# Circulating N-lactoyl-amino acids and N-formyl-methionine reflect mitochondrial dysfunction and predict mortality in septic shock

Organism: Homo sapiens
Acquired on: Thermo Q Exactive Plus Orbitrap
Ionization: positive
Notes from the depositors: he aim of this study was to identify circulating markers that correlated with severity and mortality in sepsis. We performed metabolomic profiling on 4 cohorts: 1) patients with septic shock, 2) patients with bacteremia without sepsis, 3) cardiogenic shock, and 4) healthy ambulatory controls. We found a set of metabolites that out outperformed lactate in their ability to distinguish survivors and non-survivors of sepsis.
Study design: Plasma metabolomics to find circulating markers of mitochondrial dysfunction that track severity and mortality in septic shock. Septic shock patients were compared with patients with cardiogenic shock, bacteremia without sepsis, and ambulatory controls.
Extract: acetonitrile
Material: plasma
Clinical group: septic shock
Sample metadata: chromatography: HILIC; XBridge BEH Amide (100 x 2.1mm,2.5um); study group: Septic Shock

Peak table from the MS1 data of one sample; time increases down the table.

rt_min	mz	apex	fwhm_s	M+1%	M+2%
6.55	612.826	9.1e4	5	-	-
6.55	236.124	8.0e4	8	-	-
6.55	651.245	7.9e4	5	-	-
6.55	727.817	7.6e4	5	-	-
6.57	143.118	1.7e6	10	7	-
6.57	157.061	2.6e5	23	-	-
6.57	278.098	2.5e5	4	-	-
6.57	309.130	1.5e5	8	31	-
6.57	456.999	1.5e5	8	-	-
6.57	299.171	1.4e5	7	-	-
6.57	266.070	1.4e5	7	-	-
6.57	176.086	1.3e5	10	-	-
6.57	262.104	1.1e5	11	-	-
6.57	256.300	1.1e5	23	-	-
6.57	115.050	1.1e5	22	-	-
6.57	742.685	9.9e4	6	-	-
6.59	84.044	5.7e5	25	-	-
6.59	284.870	5.1e5	8	-	-
6.59	231.098	2.6e5	5	-	-
6.59	404.819	2.4e5	8	-	-
6.59	268.166	2.3e5	6	-	-
6.59	230.116	2.2e5	6	-	-
6.59	177.070	2.1e5	10	-	-
6.59	524.768	1.4e5	7	-	-
6.59	374.130	1.2e5	7	-	-
6.59	329.156	1.0e5	6	-	-
6.59	310.113	9.3e4	7	-	-
6.59	243.098	8.5e4	8	-	-
6.59	644.718	7.9e4	6	-	-
6.61	114.066	1.2e6	5	4	-
6.61	75.055	3.8e5	18	-	-
6.61	306.852	2.7e5	6	-	-
6.61	169.085	2.2e5	5	-	-
6.61	286.140	1.8e5	5	-	-
6.61	180.894	1.4e5	8	-	-
6.63	110.071	1.2e6	4	-	-
6.63	365.174	9.6e5	6	17	-
6.63	122.081	7.8e5	6	-	-
6.63	233.113	6.5e5	4	-	-
6.63	157.080	5.4e5	4	-	-
